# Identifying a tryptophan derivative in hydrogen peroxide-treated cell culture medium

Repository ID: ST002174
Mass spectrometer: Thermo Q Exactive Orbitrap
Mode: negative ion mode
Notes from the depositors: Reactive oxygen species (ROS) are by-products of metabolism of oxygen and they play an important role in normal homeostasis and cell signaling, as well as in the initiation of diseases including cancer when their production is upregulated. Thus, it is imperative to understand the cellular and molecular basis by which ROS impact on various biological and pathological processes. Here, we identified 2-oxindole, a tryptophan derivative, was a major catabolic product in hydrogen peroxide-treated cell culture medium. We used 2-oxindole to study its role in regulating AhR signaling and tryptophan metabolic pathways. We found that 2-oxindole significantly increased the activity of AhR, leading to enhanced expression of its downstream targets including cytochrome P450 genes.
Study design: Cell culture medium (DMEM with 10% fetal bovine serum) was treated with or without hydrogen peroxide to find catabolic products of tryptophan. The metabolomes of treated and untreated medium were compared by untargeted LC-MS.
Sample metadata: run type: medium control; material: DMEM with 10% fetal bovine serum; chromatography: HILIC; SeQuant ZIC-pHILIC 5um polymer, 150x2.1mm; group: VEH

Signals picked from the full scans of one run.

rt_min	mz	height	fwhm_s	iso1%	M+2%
14.48	96.9447	2.0e4	15	-	-
14.51	93.0178	6.7e4	21	-	-
14.51	118.9421	5.6e4	14	-	-
14.51	256.8901	3.5e4	15	-	-
14.51	197.9218	2.4e4	15	-	-
14.51	196.8721	2.2e4	15	-	-
14.51	217.9083	2.1e4	17	-	-
14.51	436.8104	2.1e4	16	-	-
14.51	220.1783	2.0e4	20	-	-
14.53	98.9367	3.8e4	16	-	-
14.53	100.9590	2.6e4	13	-	-
14.53	255.8936	2.6e4	13	-	-
14.53	575.2468	2.1e4	11	-	-
14.53	218.8940	2.1e4	13	-	-
14.53	95.9511	2.0e4	15	-	-
14.53	115.4435	1.9e4	16	-	-
14.53	905.0751	1.8e4	11	-	-
14.53	186.9991	1.8e4	19	-	-
14.55	236.8833	1.1e5	15	-	-
14.55	232.8831	6.0e4	23	-	-
14.55	98.9725	5.1e4	13	-	-
14.55	198.9267	4.9e4	15	-	-
14.55	134.9149	4.3e4	23	-	-
14.55	156.9383	3.9e4	13	-	-
14.55	136.9515	3.8e4	17	-	-
14.55	120.9367	3.8e4	23	-	-
14.55	178.9119	3.6e4	15	-	-
14.55	308.0481	3.4e4	17	-	-
14.55	91.0367	2.4e4	73	-	-
14.55	294.8909	2.3e4	11	-	-
14.55	905.0620	2.3e4	16	-	-
14.55	226.2703	1.9e4	10	-	-
14.58	330.8420	1.6e5	17	-	-
14.58	96.9071	1.3e5	5	-	-
14.58	97.0110	1.1e5	11	-	-
14.58	79.9562	7.6e4	15	-	-
14.58	198.9182	5.3e4	15	-	-
14.58	272.9048	3.7e4	13	-	-
14.58	332.8379	3.3e4	16	-	-
14.58	461.7726	2.8e4	16	-	-
